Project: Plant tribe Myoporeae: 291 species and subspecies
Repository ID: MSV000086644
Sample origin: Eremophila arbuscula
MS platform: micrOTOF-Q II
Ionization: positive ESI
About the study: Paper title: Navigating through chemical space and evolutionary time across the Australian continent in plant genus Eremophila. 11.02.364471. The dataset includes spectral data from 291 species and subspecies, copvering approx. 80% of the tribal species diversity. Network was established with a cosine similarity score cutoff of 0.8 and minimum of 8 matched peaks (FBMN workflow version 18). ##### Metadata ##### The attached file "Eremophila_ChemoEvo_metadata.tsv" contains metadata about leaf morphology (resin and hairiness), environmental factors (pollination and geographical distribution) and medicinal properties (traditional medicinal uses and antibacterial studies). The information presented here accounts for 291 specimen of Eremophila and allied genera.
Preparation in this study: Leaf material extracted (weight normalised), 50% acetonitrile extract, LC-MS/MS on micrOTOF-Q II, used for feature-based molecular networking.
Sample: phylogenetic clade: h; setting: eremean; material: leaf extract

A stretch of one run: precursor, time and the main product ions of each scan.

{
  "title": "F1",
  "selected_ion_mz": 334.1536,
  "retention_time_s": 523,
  "peaks": [[290.167,3.3],[289.161,16.2],[288.159,100.0],[270.150,3.2],[260.164,5.8],[191.129,3.0],[178.124,12.5],[176.109,10.6],[148.111,8.1],[133.112,3.7],[123.067,9.2],[122.056,5.6],[96.043,2.8],[94.064,5.0]]
}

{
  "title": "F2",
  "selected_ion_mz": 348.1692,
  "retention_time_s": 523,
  "peaks": [[312.157,43.0],[302.177,61.1],[284.160,51.5],[227.104,63.3],[217.121,27.5],[199.110,100.0],[171.117,29.7],[150.098,29.2],[147.083,27.9],[138.090,31.7],[124.074,30.7],[105.070,34.3],[98.060,71.5],[86.060,81.9]]
}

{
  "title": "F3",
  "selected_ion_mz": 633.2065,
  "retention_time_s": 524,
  "peaks": [[547.251,6.8],[331.175,17.2],[313.161,16.9],[304.054,11.5],[303.050,100.0],[177.054,7.1],[170.128,12.5],[169.123,86.8],[151.111,17.2],[141.127,6.9],[123.116,38.5],[109.064,6.0],[97.099,8.7],[81.068,6.6]]
}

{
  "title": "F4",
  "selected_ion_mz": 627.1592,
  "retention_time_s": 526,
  "peaks": [[339.107,16.6],[321.116,8.0],[289.070,11.2],[280.087,4.6],[255.098,5.1],[178.056,13.1],[177.054,100.0]]
}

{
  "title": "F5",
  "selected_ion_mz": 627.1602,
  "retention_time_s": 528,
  "peaks": [[421.229,4.8],[340.111,8.3],[339.102,15.2],[321.103,7.1],[290.075,5.9],[289.068,13.0],[178.058,22.2],[177.057,100.0],[145.026,6.6]]
}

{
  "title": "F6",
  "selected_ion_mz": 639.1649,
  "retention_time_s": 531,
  "peaks": [[639.171,6.0],[404.239,5.0],[339.108,7.9],[331.078,10.8],[303.074,8.6],[302.072,21.2],[301.067,100.0],[178.062,4.1],[177.055,50.1],[143.088,3.7]]
}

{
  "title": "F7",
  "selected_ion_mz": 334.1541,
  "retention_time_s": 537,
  "peaks": [[316.155,10.7],[289.155,15.0],[288.157,73.0],[271.157,17.9],[270.148,100.0],[260.160,16.3],[252.137,10.8],[242.154,37.7],[214.154,12.5],[199.112,14.9],[161.096,27.3],[148.078,12.0],[133.104,12.8],[122.060,22.3]]
}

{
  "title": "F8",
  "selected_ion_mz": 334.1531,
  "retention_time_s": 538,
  "peaks": [[289.160,18.6],[288.160,70.7],[271.154,16.7],[270.149,100.0],[260.166,17.4],[252.136,15.2],[242.154,37.0],[214.162,11.2],[176.106,15.2],[161.096,35.7],[148.073,12.0],[135.079,17.2],[133.097,12.5],[122.060,24.6]]
}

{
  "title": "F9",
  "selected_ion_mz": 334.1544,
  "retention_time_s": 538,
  "peaks": [[289.164,13.5],[288.160,63.9],[271.150,23.7],[270.149,100.0],[260.161,16.0],[252.136,16.5],[243.155,11.7],[242.154,41.8],[199.114,13.8],[176.105,15.3],[161.098,32.2],[135.081,15.2],[133.100,17.9],[122.061,21.5]]
}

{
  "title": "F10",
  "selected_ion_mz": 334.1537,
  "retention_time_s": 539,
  "peaks": [[288.157,97.1],[271.151,31.1],[270.149,100.0],[260.167,15.3],[252.142,13.8],[242.154,45.3],[214.132,12.1],[199.110,14.7],[176.111,16.0],[168.064,14.2],[162.096,11.4],[161.096,47.4],[135.081,20.6],[122.058,24.6]]
}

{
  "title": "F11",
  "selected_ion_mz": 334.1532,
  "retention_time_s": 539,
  "peaks": [[289.167,12.6],[288.157,71.1],[271.156,17.7],[270.150,100.0],[260.166,12.5],[252.138,11.5],[243.155,10.5],[242.153,47.9],[214.125,12.3],[199.107,12.6],[161.096,35.7],[148.075,13.1],[135.080,14.7],[122.061,27.5]]
}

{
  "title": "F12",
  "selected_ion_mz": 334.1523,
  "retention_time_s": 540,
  "peaks": [[289.161,17.2],[288.159,56.4],[271.150,19.8],[270.149,100.0],[260.159,15.3],[252.141,15.2],[242.155,38.1],[214.121,13.9],[199.113,10.6],[192.137,9.8],[161.096,30.5],[135.079,19.6],[133.101,12.0],[122.061,20.1]]
}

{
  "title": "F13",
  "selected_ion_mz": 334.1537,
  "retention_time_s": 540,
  "peaks": [[289.160,15.7],[288.160,69.4],[271.154,24.3],[270.147,100.0],[260.163,12.1],[252.138,19.5],[242.154,46.9],[199.110,14.5],[176.109,16.5],[161.095,40.4],[148.074,11.2],[135.082,13.2],[133.101,15.3],[122.060,21.4]]
}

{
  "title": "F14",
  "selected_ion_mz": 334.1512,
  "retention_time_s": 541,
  "peaks": [[289.163,13.5],[288.159,63.6],[271.148,24.0],[270.148,100.0],[260.166,11.8],[252.137,23.3],[242.153,43.1],[214.158,10.6],[199.110,13.9],[176.109,17.6],[162.100,8.7],[161.095,30.5],[133.102,10.7],[122.061,28.9]]
}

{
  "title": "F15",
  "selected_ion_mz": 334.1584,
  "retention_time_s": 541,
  "peaks": [[289.159,19.0],[288.161,56.2],[271.155,11.6],[270.149,100.0],[260.169,11.7],[252.138,16.1],[242.153,49.6],[199.113,11.8],[176.107,18.7],[171.116,10.3],[161.100,30.7],[136.077,8.8],[135.078,14.4],[122.060,27.4]]
}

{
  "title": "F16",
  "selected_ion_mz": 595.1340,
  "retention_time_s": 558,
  "peaks": [[304.041,6.7],[303.054,29.7],[293.098,11.7],[276.094,5.3],[275.087,6.9],[249.065,5.7],[245.237,4.8],[177.051,5.1],[149.049,5.7],[132.052,14.1],[131.049,100.0],[103.058,5.0]]
}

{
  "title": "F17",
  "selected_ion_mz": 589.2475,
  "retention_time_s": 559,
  "peaks": [[339.102,8.0],[252.174,7.7],[251.163,38.4],[244.175,4.9],[234.203,4.7],[233.231,6.2],[233.149,6.1],[178.113,4.9],[178.058,13.6],[177.055,100.0],[151.074,5.8]]
}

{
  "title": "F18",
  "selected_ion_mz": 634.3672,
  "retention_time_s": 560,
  "peaks": [[302.180,100.0]]
}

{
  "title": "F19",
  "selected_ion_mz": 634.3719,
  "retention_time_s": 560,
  "peaks": [[339.098,83.4],[302.167,100.0],[279.154,77.3],[251.122,80.3],[177.064,81.8]]
}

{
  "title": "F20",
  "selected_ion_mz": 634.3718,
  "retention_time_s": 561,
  "peaks": [[634.380,100.0],[316.181,5.3],[302.185,9.0]]
}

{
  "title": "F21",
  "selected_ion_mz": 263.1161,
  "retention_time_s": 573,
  "peaks": [[199.110,14.0],[171.111,16.1],[159.081,12.3],[143.086,18.4],[135.081,100.0],[131.085,13.6],[120.090,12.7],[119.087,33.7],[107.084,16.1],[105.070,29.2],[95.048,13.0],[91.054,32.8],[83.047,13.6],[79.055,21.4]]
}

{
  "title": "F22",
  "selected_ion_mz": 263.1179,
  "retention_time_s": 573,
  "peaks": [[245.119,24.2],[227.110,14.3],[199.109,24.2],[189.124,15.9],[171.119,18.2],[148.092,15.4],[147.079,14.7],[143.087,23.2],[136.084,15.5],[135.080,100.0],[131.086,18.9],[119.086,43.8],[105.073,17.6],[79.055,23.3]]
}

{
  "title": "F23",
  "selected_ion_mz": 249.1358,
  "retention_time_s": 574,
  "peaks": [[135.115,58.1],[133.100,6.5],[121.099,7.8],[119.092,8.3],[117.066,8.8],[108.085,10.8],[107.087,62.3],[105.069,27.7],[95.081,9.0],[94.072,7.0],[93.070,100.0],[91.055,17.3],[81.069,7.6],[79.053,6.6]]
}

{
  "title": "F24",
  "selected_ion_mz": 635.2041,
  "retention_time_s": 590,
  "peaks": [[340.092,4.7],[339.100,14.2],[280.098,5.1],[279.100,9.1],[195.074,4.8],[178.059,10.1],[177.055,100.0],[131.049,13.0],[119.055,5.2]]
}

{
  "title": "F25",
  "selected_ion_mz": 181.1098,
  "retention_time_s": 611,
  "peaks": [[163.110,23.3],[145.099,20.6],[135.115,60.4],[121.101,45.0],[121.062,19.3],[119.087,20.8],[107.085,100.0],[105.070,38.0],[95.086,39.1],[93.070,57.4],[91.053,33.1],[81.069,25.2],[79.053,49.4],[69.069,16.4]]
}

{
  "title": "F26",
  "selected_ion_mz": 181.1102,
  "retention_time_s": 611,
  "peaks": [[163.112,26.0],[145.102,17.0],[135.115,63.0],[121.101,55.5],[119.085,24.0],[107.085,100.0],[105.070,32.6],[95.084,49.8],[93.070,80.9],[91.055,31.5],[81.072,19.1],[79.055,39.9],[77.039,18.7],[69.070,16.6]]
}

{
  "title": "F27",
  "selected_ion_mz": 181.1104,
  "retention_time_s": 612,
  "peaks": [[163.112,34.3],[145.101,14.3],[135.115,75.1],[121.102,62.1],[121.064,22.9],[119.084,25.3],[107.085,100.0],[105.069,30.4],[95.085,36.5],[93.069,71.8],[91.054,41.8],[81.071,21.0],[79.053,49.3],[67.054,14.3]]
}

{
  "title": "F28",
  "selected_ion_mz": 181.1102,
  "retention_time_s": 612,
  "peaks": [[163.111,22.1],[145.102,18.8],[135.118,66.8],[121.101,47.7],[121.064,20.0],[119.087,25.3],[107.085,82.7],[105.071,32.3],[95.085,49.1],[93.070,100.0],[91.054,36.2],[81.070,37.0],[79.054,32.6],[77.038,22.4]]
}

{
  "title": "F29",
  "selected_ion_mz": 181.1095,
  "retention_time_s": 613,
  "peaks": [[163.115,24.9],[145.099,22.5],[135.118,83.9],[121.101,63.3],[121.064,22.4],[119.085,21.8],[107.085,100.0],[105.070,32.8],[95.086,29.4],[93.070,86.6],[91.054,38.3],[81.070,22.1],[79.054,39.5],[77.040,18.0]]
}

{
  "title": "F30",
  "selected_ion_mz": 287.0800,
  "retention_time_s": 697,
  "peaks": [[225.200,3.6],[168.036,7.3],[167.034,100.0],[165.052,4.2],[148.046,5.0],[147.044,39.3],[131.091,3.5],[123.048,7.1],[119.048,19.2],[107.047,5.2]]
}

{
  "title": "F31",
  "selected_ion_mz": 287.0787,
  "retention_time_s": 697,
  "peaks": [[168.037,8.9],[167.033,100.0],[165.052,3.0],[148.048,6.2],[147.044,61.5],[123.039,4.9],[120.050,2.3],[119.081,2.7],[119.049,13.4],[107.046,2.8],[91.053,5.4]]
}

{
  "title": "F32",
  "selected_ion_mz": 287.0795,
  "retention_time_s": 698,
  "peaks": [[168.037,13.1],[167.034,100.0],[165.052,5.8],[148.052,5.1],[147.044,54.1],[123.044,5.4],[119.049,13.5],[107.055,5.2],[91.054,3.1]]
}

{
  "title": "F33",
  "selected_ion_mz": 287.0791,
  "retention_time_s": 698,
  "peaks": [[269.082,1.9],[189.051,3.1],[169.046,1.6],[168.037,10.5],[167.035,100.0],[148.048,7.2],[147.096,1.9],[147.044,58.6],[123.045,4.4],[120.052,2.2],[119.048,7.8],[107.049,2.9],[95.045,2.3],[91.057,2.4]]
}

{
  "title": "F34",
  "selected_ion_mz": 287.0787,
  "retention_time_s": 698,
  "peaks": [[269.084,1.6],[168.039,8.2],[167.034,100.0],[149.106,1.2],[148.046,4.8],[147.044,52.7],[123.043,2.7],[120.052,1.5],[119.051,10.9],[111.042,1.7],[107.047,1.8],[95.049,1.9],[91.054,1.8],[67.017,1.3]]
}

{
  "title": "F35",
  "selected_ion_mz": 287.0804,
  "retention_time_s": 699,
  "peaks": [[269.077,1.9],[212.075,1.4],[169.037,1.6],[168.035,11.0],[167.034,100.0],[165.053,2.7],[148.049,7.3],[147.045,63.2],[124.073,1.8],[123.047,3.8],[119.051,10.5],[107.047,2.0],[95.092,1.4],[91.055,3.8]]
}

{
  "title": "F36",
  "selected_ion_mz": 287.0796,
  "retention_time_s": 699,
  "peaks": [[269.083,1.8],[198.061,1.3],[189.054,1.3],[168.034,7.5],[167.134,1.9],[167.034,100.0],[165.054,3.2],[148.052,4.4],[147.044,58.3],[123.046,1.9],[119.050,12.4],[107.046,2.8],[91.053,4.2],[67.020,1.2]]
}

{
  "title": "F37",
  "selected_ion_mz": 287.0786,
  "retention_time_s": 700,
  "peaks": [[245.075,1.3],[193.056,1.4],[189.059,1.2],[168.037,9.4],[167.033,100.0],[165.053,4.0],[148.047,4.2],[147.044,55.4],[123.044,4.1],[119.049,9.8],[111.003,1.2],[107.048,1.3],[95.046,1.3],[91.052,2.2]]
}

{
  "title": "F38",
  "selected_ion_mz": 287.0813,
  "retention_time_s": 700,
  "peaks": [[269.083,1.8],[189.062,1.5],[171.075,1.6],[168.038,8.5],[167.034,100.0],[165.050,2.1],[149.071,2.0],[148.050,5.1],[147.044,60.5],[123.042,3.3],[120.052,2.3],[119.050,13.3],[107.048,1.9],[91.054,1.7]]
}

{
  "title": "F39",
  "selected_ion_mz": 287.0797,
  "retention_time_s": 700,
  "peaks": [[285.073,1.8],[189.053,1.6],[168.036,10.4],[167.034,100.0],[148.054,4.0],[147.043,58.4],[124.049,2.2],[123.042,4.7],[121.025,1.4],[120.055,1.5],[119.049,11.3],[107.048,5.3],[105.056,1.5],[91.056,2.9]]
}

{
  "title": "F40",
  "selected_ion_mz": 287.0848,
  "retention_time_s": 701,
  "peaks": [[287.089,17.8],[285.071,1.8],[168.039,10.9],[167.034,100.0],[149.049,1.8],[148.050,5.9],[147.044,52.2],[137.060,2.0],[123.046,6.3],[119.047,13.6],[107.049,3.2],[99.051,3.0],[91.055,5.2],[67.015,2.5]]
}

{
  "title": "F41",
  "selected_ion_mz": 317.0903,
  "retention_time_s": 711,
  "peaks": [[217.165,4.2],[193.052,7.5],[178.057,8.7],[177.055,56.1],[167.033,100.0],[153.070,4.2],[145.029,36.7],[117.037,6.1]]
}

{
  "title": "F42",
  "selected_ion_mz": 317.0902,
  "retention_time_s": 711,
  "peaks": [[193.045,13.3],[178.059,8.3],[177.056,80.2],[168.089,4.1],[168.036,10.6],[167.033,100.0],[146.035,5.9],[145.027,65.8],[137.047,3.9],[117.036,11.4]]
}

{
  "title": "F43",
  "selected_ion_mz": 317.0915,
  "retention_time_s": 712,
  "peaks": [[193.051,4.0],[185.041,3.6],[178.059,6.3],[177.053,64.4],[169.038,4.8],[168.037,11.7],[167.034,100.0],[151.078,4.8],[149.061,2.9],[146.031,4.5],[145.028,31.2],[119.095,3.0],[117.034,5.0]]
}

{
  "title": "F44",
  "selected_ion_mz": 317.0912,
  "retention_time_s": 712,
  "peaks": [[219.066,5.5],[193.048,3.9],[178.054,7.6],[177.054,78.5],[168.037,12.3],[167.034,100.0],[153.057,4.5],[151.828,4.1],[149.056,3.6],[145.029,29.9],[137.062,4.7],[117.035,6.4]]
}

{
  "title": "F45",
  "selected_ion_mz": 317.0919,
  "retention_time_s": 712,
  "peaks": [[317.095,11.0],[219.065,3.7],[207.141,5.0],[193.048,4.5],[178.054,8.4],[177.054,100.0],[168.035,8.4],[167.034,85.3],[165.058,4.3],[149.061,5.1],[146.036,5.6],[145.028,50.1],[117.035,6.3]]
}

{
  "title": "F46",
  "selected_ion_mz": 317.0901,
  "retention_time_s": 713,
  "peaks": [[211.140,3.1],[193.049,4.9],[178.069,6.7],[177.055,63.3],[168.033,6.2],[167.033,100.0],[146.033,4.7],[145.028,24.7],[117.034,5.4]]
}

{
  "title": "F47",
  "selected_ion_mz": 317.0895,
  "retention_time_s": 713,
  "peaks": [[240.207,3.6],[193.052,4.6],[178.063,4.3],[177.054,60.6],[169.055,4.4],[168.040,7.2],[167.034,100.0],[165.056,6.5],[149.060,8.1],[146.031,5.1],[145.027,35.6]]
}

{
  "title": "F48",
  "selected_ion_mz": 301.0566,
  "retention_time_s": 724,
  "peaks": [[287.045,44.3],[286.045,100.0],[260.061,27.6],[259.041,29.7],[165.017,32.8],[153.033,27.1],[147.038,27.1],[139.039,32.8],[71.052,27.6]]
}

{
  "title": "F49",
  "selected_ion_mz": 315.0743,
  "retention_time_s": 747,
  "peaks": [[301.062,22.3],[300.061,100.0],[299.110,4.2],[299.058,5.1],[285.044,7.7],[257.038,4.1],[209.130,3.8],[163.158,3.6]]
}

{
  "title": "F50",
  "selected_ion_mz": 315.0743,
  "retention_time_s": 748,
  "peaks": [[302.068,2.0],[301.066,20.1],[300.061,100.0],[299.125,1.1],[299.048,4.3],[286.048,1.6],[285.037,5.1],[272.065,4.9],[257.041,2.0]]
}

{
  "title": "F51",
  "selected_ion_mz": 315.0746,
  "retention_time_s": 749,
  "peaks": [[302.080,2.3],[301.065,14.9],[300.201,1.1],[300.062,100.0],[299.055,3.5],[286.039,1.4],[285.038,4.5],[272.074,2.5],[257.052,2.0],[135.041,1.9]]
}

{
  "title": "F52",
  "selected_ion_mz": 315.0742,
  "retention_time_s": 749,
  "peaks": [[302.061,2.4],[301.066,15.3],[300.063,100.0],[299.057,3.7],[286.039,1.1],[285.037,3.9],[272.069,2.3],[257.040,2.2]]
}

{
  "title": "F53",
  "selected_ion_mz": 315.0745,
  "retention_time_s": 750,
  "peaks": [[302.065,3.0],[301.066,15.7],[300.062,100.0],[299.053,2.5],[285.037,4.6],[272.066,1.4],[257.045,1.6]]
}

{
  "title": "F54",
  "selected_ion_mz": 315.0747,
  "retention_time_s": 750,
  "peaks": [[302.068,2.1],[301.067,16.2],[300.062,100.0],[299.054,5.0],[285.041,4.5],[272.067,3.0],[257.045,1.7]]
}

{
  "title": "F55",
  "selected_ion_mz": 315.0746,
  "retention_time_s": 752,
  "peaks": [[302.076,1.9],[301.065,15.3],[300.062,100.0],[299.050,5.4],[285.036,3.9],[272.069,2.2],[257.042,1.8],[135.045,1.3]]
}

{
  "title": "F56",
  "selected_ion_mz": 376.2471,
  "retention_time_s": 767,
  "peaks": [[302.188,100.0],[293.243,37.9],[293.193,93.4],[292.200,80.8],[275.174,25.2],[209.138,38.9],[164.115,26.8]]
}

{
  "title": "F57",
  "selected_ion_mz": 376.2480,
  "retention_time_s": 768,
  "peaks": [[358.250,18.8],[303.193,30.6],[302.189,94.0],[294.191,17.5],[293.189,95.3],[292.207,100.0],[275.171,13.6],[221.121,14.7],[218.134,16.8],[209.129,38.0],[107.084,16.5],[85.063,15.7]]
}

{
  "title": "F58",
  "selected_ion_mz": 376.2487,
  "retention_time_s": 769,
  "peaks": [[374.680,8.8],[358.247,30.7],[337.070,10.0],[303.183,28.5],[302.188,100.0],[294.185,24.3],[293.182,94.8],[292.201,75.5],[275.185,12.6],[218.131,20.7],[209.128,69.1]]
}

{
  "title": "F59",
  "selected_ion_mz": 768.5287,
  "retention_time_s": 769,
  "peaks": [[394.284,22.4],[393.424,2.8],[393.287,78.2],[378.223,4.1],[377.263,16.9],[376.443,4.1],[376.259,100.0]]
}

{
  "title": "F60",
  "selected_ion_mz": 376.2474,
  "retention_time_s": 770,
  "peaks": [[359.241,6.6],[358.258,18.3],[303.191,24.5],[302.182,100.0],[294.185,14.2],[293.193,53.4],[292.200,68.4],[275.177,15.5],[219.113,5.5],[218.126,11.1],[210.126,6.8],[209.125,48.9],[208.142,10.5],[126.051,5.2]]
}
